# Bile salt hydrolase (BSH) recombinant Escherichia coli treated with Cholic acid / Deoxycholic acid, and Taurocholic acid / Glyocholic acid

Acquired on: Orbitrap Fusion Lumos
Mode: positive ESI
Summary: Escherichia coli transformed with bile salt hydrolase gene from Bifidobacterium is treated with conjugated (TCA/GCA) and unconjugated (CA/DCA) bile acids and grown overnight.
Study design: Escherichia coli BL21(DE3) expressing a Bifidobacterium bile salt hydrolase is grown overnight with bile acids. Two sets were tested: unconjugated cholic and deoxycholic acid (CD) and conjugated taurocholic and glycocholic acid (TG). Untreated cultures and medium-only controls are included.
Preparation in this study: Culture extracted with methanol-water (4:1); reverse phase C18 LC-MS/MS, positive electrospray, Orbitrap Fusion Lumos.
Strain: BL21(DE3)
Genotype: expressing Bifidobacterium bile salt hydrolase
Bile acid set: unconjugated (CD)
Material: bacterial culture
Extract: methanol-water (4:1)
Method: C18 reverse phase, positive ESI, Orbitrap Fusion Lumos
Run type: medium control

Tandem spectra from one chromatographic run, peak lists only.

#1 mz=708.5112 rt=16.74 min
(251.0480,4)
(327.0797,64)
(383.1428,37)
(439.2057,22)
(495.2685,62)
(551.3314,44)
(607.3942,42)
(663.4570,100)
(708.5153,13)

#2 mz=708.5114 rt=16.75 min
(328.0827,10)
(329.0846,5)
(347.3835,5)
(385.1487,6)
(441.2120,4)
(496.2717,20)
(497.2746,26)
(552.3350,12)
(553.3379,21)
(608.3970,6)
(609.4012,31)
(664.4590,11)
(665.4634,100)
(665.5004,6)

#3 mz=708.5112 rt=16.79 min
(327.0786,20)
(383.1410,14)
(439.2039,11)
(495.2383,4)
(495.2662,62)
(495.2911,4)
(551.3289,48)
(607.3911,37)
(663.4536,100)
(663.4969,3)
(708.5107,11)

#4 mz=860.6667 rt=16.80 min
(153.8982,10)
(198.1108,10)
(238.0125,10)
(238.8708,10)
(306.2816,12)
(341.2697,11)
(357.2258,13)
(422.4412,11)
(576.9080,11)
(577.4849,11)
(661.2170,14)
(708.8007,12)
(843.6414,42)
(860.6669,100)

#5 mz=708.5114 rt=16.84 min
(125.8697,4)
(127.1691,4)
(230.0512,4)
(284.3442,5)
(327.0798,20)
(345.9383,4)
(383.1422,9)
(439.2051,12)
(495.2685,55)
(551.3312,33)
(607.3941,39)
(663.4568,100)
(697.5937,5)
(708.5142,13)

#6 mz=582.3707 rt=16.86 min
(148.0610,4)
(148.0666,4)
(148.0714,6)
(148.0768,8)
(148.0826,10)
(148.0879,6)
(148.0934,6)
(327.0779,16)
(397.1565,7)
(467.2343,11)
(537.3128,100)
(582.3699,3)

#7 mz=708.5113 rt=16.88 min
(157.9452,4)
(327.0796,19)
(344.0412,4)
(378.9354,4)
(383.1413,8)
(439.2058,14)
(495.2687,67)
(511.5339,4)
(534.0574,5)
(551.3315,43)
(607.3948,30)
(616.4252,4)
(663.4570,100)
(708.5139,8)

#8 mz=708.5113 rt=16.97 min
(133.0221,7)
(243.9597,7)
(316.6983,8)
(327.0794,19)
(337.0047,7)
(338.1370,7)
(344.8215,7)
(358.3283,7)
(383.1417,17)
(495.2686,36)
(551.3323,29)
(607.3935,40)
(663.4569,100)
(708.5125,10)

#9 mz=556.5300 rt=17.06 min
(91.0578,80)
(121.0992,79)
(194.9406,82)
(203.9666,85)
(223.2680,97)
(306.3124,81)
(313.6961,95)
(330.9473,85)
(407.8163,89)
(472.6829,100)
(482.5843,82)

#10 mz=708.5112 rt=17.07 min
(210.2096,12)
(327.0799,48)
(338.0300,12)
(339.0780,12)
(383.1430,33)
(411.6833,12)
(439.2048,17)
(495.2679,49)
(551.3313,41)
(586.5579,15)
(607.3597,13)
(607.3950,35)
(663.4568,100)
(699.0227,12)

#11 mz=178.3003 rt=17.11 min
(120.1284,14)
(121.0885,21)
(134.0963,100)
(148.0608,16)
(148.0659,23)
(148.0708,34)
(148.0756,43)
(148.0810,57)
(148.0861,39)
(148.0910,41)
(148.0958,23)
(148.1010,15)
(149.1196,28)
(163.1355,24)

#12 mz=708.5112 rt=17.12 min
(115.8570,9)
(201.9794,12)
(220.7505,10)
(322.2608,10)
(327.0796,55)
(383.1420,18)
(439.2046,21)
(460.4901,10)
(495.2681,59)
(551.3310,29)
(607.3942,38)
(663.4568,100)
(691.7711,10)
(708.5133,11)

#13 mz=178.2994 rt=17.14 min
(67.0710,13)
(121.0885,14)
(134.0963,100)
(148.0636,21)
(148.0688,28)
(148.0738,34)
(148.0789,62)
(148.0844,49)
(148.0896,33)
(148.0946,28)
(148.0997,21)
(148.1142,13)
(148.1190,15)
(149.1199,39)

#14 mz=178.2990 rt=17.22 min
(51.9117,12)
(55.9840,13)
(61.0316,11)
(87.8878,15)
(94.8832,10)
(107.9571,11)
(121.0882,19)
(134.0963,100)
(135.1043,17)
(149.1197,37)
(161.8681,11)
(173.1158,12)

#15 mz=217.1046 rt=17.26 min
(144.9985,6)
(148.0533,8)
(148.0585,8)
(148.0635,9)
(148.0692,15)
(148.0741,18)
(148.0796,28)
(148.0852,19)
(148.0905,17)
(148.0956,11)
(148.1006,9)
(148.1160,8)
(215.0685,6)
(217.1045,100)

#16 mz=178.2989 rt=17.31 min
(52.9547,14)
(63.0055,15)
(68.8853,14)
(71.0368,14)
(88.1008,14)
(94.0177,15)
(94.9706,13)
(121.0885,20)
(122.1604,15)
(134.0963,100)
(135.1041,21)
(149.1198,35)

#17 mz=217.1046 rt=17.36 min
(54.0663,5)
(148.0479,7)
(148.0672,17)
(148.0829,30)
(148.1177,7)
(151.1686,6)
(217.1045,100)

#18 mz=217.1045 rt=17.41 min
(57.0168,7)
(93.0468,6)
(98.9426,6)
(148.0451,8)
(148.0600,13)
(148.0650,15)
(148.0699,18)
(148.0750,23)
(148.0804,31)
(148.0856,17)
(148.0907,18)
(148.0957,15)
(148.1005,8)
(217.1045,100)

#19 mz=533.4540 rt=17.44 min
(85.1073,7)
(94.0616,6)
(148.0589,7)
(148.0643,12)
(148.0697,13)
(148.0750,20)
(148.0808,29)
(148.0864,16)
(148.0918,16)
(148.0972,14)
(148.1024,8)
(426.3763,8)
(500.8625,7)
(533.4540,100)

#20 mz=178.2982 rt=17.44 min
(61.8906,9)
(96.9487,11)
(118.9903,9)
(121.0885,15)
(134.0963,100)
(149.1198,32)
(163.0611,10)
(163.1355,12)

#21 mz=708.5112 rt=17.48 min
(139.9953,18)
(327.0798,46)
(383.1425,34)
(434.4642,22)
(465.1186,19)
(495.2675,76)
(525.3124,19)
(551.3312,71)
(607.3919,40)
(651.2714,19)
(663.4562,100)
(695.5325,24)
(704.9031,17)
(708.5159,19)

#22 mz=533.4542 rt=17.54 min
(194.0593,4)
(212.0794,6)
(251.7946,5)
(410.7791,5)
(522.7308,5)
(533.4541,100)

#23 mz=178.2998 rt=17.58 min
(50.0795,14)
(53.0438,13)
(59.8903,12)
(85.8873,15)
(93.0770,13)
(103.8913,15)
(121.0885,16)
(133.8909,17)
(134.0962,100)
(149.1197,48)
(163.1353,23)
(168.8214,15)

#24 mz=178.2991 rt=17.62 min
(65.0130,12)
(74.8843,10)
(86.9724,12)
(121.0883,16)
(134.0962,100)
(135.1039,16)
(149.1197,40)

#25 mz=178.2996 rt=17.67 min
(82.9434,13)
(85.9660,14)
(121.0884,25)
(130.9586,13)
(134.0962,100)
(148.0654,28)
(148.0711,34)
(148.0762,48)
(148.0822,68)
(148.0876,44)
(148.0931,39)
(148.0986,28)
(149.1196,47)
(163.1355,19)

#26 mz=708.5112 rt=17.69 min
(327.0797,17)
(383.1434,35)
(440.2108,15)
(495.2680,54)
(551.3318,48)
(561.1774,15)
(568.9924,15)
(607.3953,44)
(643.3384,15)
(647.4705,15)
(651.6372,15)
(663.4568,100)
(700.3478,18)
(708.5131,18)

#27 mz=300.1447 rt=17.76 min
(89.9206,6)
(93.0571,12)
(105.1325,6)
(106.0650,33)
(115.9972,4)
(119.9251,5)
(121.1021,5)
(147.1661,4)
(157.8245,5)
(184.9666,5)
(219.2279,5)
(263.1490,6)
(300.1445,100)

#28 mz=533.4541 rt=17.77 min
(74.8867,6)
(82.9835,7)
(105.9496,7)
(165.8229,7)
(245.2269,6)
(533.4542,100)

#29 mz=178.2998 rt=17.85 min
(79.9808,20)
(102.9132,19)
(114.9207,21)
(121.0885,31)
(125.0563,26)
(134.0964,100)
(149.1198,78)

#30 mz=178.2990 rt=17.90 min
(64.0772,13)
(66.9892,12)
(121.0882,15)
(134.0963,100)
(149.1198,54)
(160.0001,12)
(163.1353,18)
(171.0497,13)

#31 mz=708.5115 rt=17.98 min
(107.1305,7)
(310.2993,7)
(327.0796,27)
(383.1425,18)
(439.2050,13)
(495.2689,36)
(536.2444,7)
(551.3316,34)
(602.9067,7)
(607.3953,31)
(620.9433,7)
(663.4573,100)
(698.2481,7)
(708.5159,19)

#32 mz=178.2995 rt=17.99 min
(76.0094,15)
(88.0510,13)
(134.0964,100)
(149.1199,51)

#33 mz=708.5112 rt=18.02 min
(85.9808,4)
(140.9845,4)
(222.2013,3)
(327.0797,24)
(383.1424,19)
(439.2060,10)
(487.5946,4)
(495.2682,37)
(551.3314,36)
(607.3939,34)
(646.0937,4)
(663.4570,100)
(708.5141,16)

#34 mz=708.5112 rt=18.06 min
(141.8472,3)
(327.0798,24)
(327.3210,4)
(383.1425,19)
(393.3941,4)
(439.2054,15)
(467.9272,4)
(495.2685,60)
(495.2904,5)
(551.3312,45)
(607.3941,35)
(663.4567,100)
(708.5139,10)

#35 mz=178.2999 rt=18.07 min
(51.9806,12)
(117.9386,15)
(134.0963,100)
(148.0790,18)
(149.1199,47)
(163.1353,15)

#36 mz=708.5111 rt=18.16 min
(100.8638,4)
(153.0065,4)
(201.2541,5)
(327.0796,54)
(341.9747,4)
(383.1426,32)
(439.2054,17)
(495.2682,86)
(529.1859,5)
(551.3313,49)
(573.7297,5)
(607.3942,41)
(663.4569,100)
(708.5159,14)

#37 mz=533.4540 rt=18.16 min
(148.0586,5)
(148.0642,10)
(148.0695,12)
(148.0748,16)
(148.0805,22)
(148.0862,14)
(148.0913,9)
(148.0972,10)
(148.1023,6)
(187.0567,5)
(202.9329,5)
(414.8370,5)
(484.1778,6)
(533.4540,100)

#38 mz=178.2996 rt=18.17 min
(113.8877,14)
(115.9061,11)
(134.0963,100)
(135.1040,14)
(149.1199,35)
(163.1354,21)
(173.0521,12)

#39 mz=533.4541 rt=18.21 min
(96.9374,5)
(97.0672,5)
(120.0902,5)
(120.9331,5)
(131.9958,5)
(156.9827,5)
(227.0220,5)
(376.8704,5)
(475.2556,6)
(533.4542,100)

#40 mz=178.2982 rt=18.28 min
(64.9586,12)
(119.9336,12)
(134.0963,100)
(135.1042,12)
(149.1198,54)
(163.1357,20)
(167.1434,12)

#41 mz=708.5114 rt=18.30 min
(325.8555,4)
(327.0797,42)
(383.1423,21)
(391.8880,4)
(400.7679,5)
(439.2057,17)
(495.2682,49)
(551.3317,37)
(597.9007,5)
(607.3943,35)
(613.2873,5)
(663.4567,100)
(681.3593,5)
(708.5147,14)

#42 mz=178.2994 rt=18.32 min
(69.9772,12)
(82.9181,10)
(83.8710,10)
(107.0728,12)
(121.0884,15)
(134.0963,100)
(137.0635,12)
(142.8616,10)
(145.8905,12)
(149.1198,38)
(163.1354,17)

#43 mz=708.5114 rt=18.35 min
(327.0798,26)
(374.7968,3)
(383.1425,18)
(439.2056,11)
(495.2683,59)
(551.3313,43)
(607.3940,35)
(663.4568,100)
(708.5147,14)

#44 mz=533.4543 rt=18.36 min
(86.9123,4)
(90.1039,4)
(191.7878,4)
(238.2882,5)
(312.2106,5)
(371.1175,5)
(426.6576,4)
(440.0243,5)
(465.0950,5)
(533.4541,100)

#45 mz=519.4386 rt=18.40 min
(73.9135,7)
(94.9304,8)
(109.0493,8)
(126.9625,7)
(198.9469,7)
(213.9080,8)
(218.9889,6)
(236.2023,7)
(258.8540,7)
(339.8150,7)
(472.4052,9)
(519.4385,100)

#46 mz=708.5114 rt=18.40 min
(114.9649,5)
(148.0829,6)
(199.1099,4)
(215.0860,4)
(327.0798,46)
(383.1426,21)
(402.9160,4)
(439.2057,16)
(458.4428,4)
(495.2686,63)
(551.3316,51)
(607.3942,43)
(663.4570,100)
(708.5156,13)

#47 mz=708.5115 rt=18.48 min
(327.0784,26)
(383.1411,13)
(439.2033,6)
(495.2661,29)
(551.3286,25)
(607.3911,29)
(663.4536,100)
(708.5116,9)

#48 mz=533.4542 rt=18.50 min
(79.1067,3)
(99.0922,4)
(100.0609,3)
(123.0237,3)
(161.0735,4)
(255.1823,4)
(346.9012,4)
(474.0266,4)
(533.4540,100)

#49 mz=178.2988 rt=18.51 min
(63.9856,12)
(69.0024,11)
(69.0562,11)
(73.9410,11)
(121.0883,24)
(129.8615,12)
(134.0963,100)
(149.1199,45)
(163.1355,22)
(171.9129,14)

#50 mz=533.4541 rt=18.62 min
(148.0520,8)
(148.0628,8)
(148.0679,12)
(148.0734,16)
(148.0790,25)
(148.0848,17)
(148.0902,14)
(148.0956,10)
(148.1013,7)
(148.1060,7)
(148.1216,7)
(203.1474,7)
(425.4732,7)
(533.4540,100)

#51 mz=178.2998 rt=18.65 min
(69.0974,13)
(81.0851,14)
(94.0095,12)
(121.0885,20)
(134.0963,100)
(149.1199,55)
(163.1355,21)
(170.0511,14)

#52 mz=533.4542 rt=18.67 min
(106.8499,6)
(110.9686,6)
(151.1892,5)
(155.0376,5)
(267.0292,5)
(278.8558,5)
(306.9907,5)
(312.1181,5)
(316.8322,6)
(320.2122,6)
(502.0906,6)
(512.2204,7)
(533.4541,100)

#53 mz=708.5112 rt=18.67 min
(95.8889,5)
(189.1892,5)
(204.9366,5)
(276.8595,5)
(327.0798,23)
(383.1427,15)
(439.2027,10)
(486.2795,5)
(495.2683,48)
(551.3314,30)
(607.3943,27)
(639.2386,5)
(663.4570,100)
(708.5147,12)

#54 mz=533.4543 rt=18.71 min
(71.0992,5)
(104.1111,8)
(105.9738,6)
(105.9769,6)
(109.9114,6)
(158.1156,5)
(167.0985,6)
(420.1364,7)
(434.6759,7)
(456.0222,7)
(524.7264,6)
(533.4540,100)

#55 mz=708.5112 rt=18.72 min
(100.9655,5)
(119.9229,6)
(168.8748,6)
(327.0796,27)
(365.7469,6)
(383.1426,15)
(495.2688,36)
(551.3315,26)
(569.9896,5)
(570.0281,5)
(607.3947,32)
(663.4570,100)
(681.7947,5)
(708.5150,11)

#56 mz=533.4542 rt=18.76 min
(177.0170,7)
(205.8176,7)
(272.9097,8)
(323.3568,8)
(468.9021,9)
(533.4542,100)

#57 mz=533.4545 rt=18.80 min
(88.9241,4)
(105.1013,4)
(115.8823,4)
(122.0209,5)
(158.0155,5)
(161.8689,4)
(165.1964,5)
(283.0868,4)
(418.0982,5)
(457.4046,5)
(533.4542,100)

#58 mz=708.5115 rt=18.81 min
(180.9536,9)
(327.0799,35)
(330.1407,9)
(343.2325,10)
(383.1425,9)
(439.2059,10)
(491.8162,9)
(495.2686,65)
(551.3320,45)
(607.3940,48)
(622.2596,9)
(657.6238,10)
(663.4572,100)
(708.5144,14)

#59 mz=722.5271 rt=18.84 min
(140.0412,4)
(141.9157,3)
(144.9702,4)
(251.0481,4)
(285.8275,5)
(327.0798,22)
(332.9794,4)
(397.1584,5)
(467.2375,31)
(537.3159,100)
(607.3944,37)
(669.0808,4)
(677.4727,93)
(722.5295,6)

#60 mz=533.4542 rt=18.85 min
(148.0632,8)
(148.0685,13)
(148.0738,14)
(148.0793,26)
(148.0851,22)
(148.0905,16)
(148.0959,13)
(148.1010,9)
(169.1180,6)
(230.8549,7)
(241.9216,6)
(260.7506,7)
(395.7225,6)
(533.4542,100)

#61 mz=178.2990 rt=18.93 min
(50.9672,17)
(80.8743,18)
(108.9311,20)
(134.0963,100)
(149.1199,19)

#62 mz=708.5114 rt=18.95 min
(140.8445,8)
(148.9915,6)
(281.0820,7)
(327.0800,17)
(365.4326,7)
(383.1410,10)
(439.2035,14)
(473.2908,8)
(495.2686,63)
(551.3317,47)
(607.3950,37)
(663.4570,100)
(683.1085,7)

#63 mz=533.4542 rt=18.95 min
(148.0577,8)
(148.0629,8)
(148.0681,13)
(148.0737,13)
(148.0789,27)
(148.0848,22)
(148.0903,14)
(148.0953,10)
(163.8557,6)
(168.8365,6)
(319.3637,6)
(412.7444,6)
(494.7457,9)
(533.4543,100)

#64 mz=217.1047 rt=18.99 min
(62.9173,3)
(112.0423,3)
(148.0795,19)
(217.1045,100)

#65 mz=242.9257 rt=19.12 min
(70.0682,5)
(106.9505,100)
(194.0098,5)
(199.1612,6)
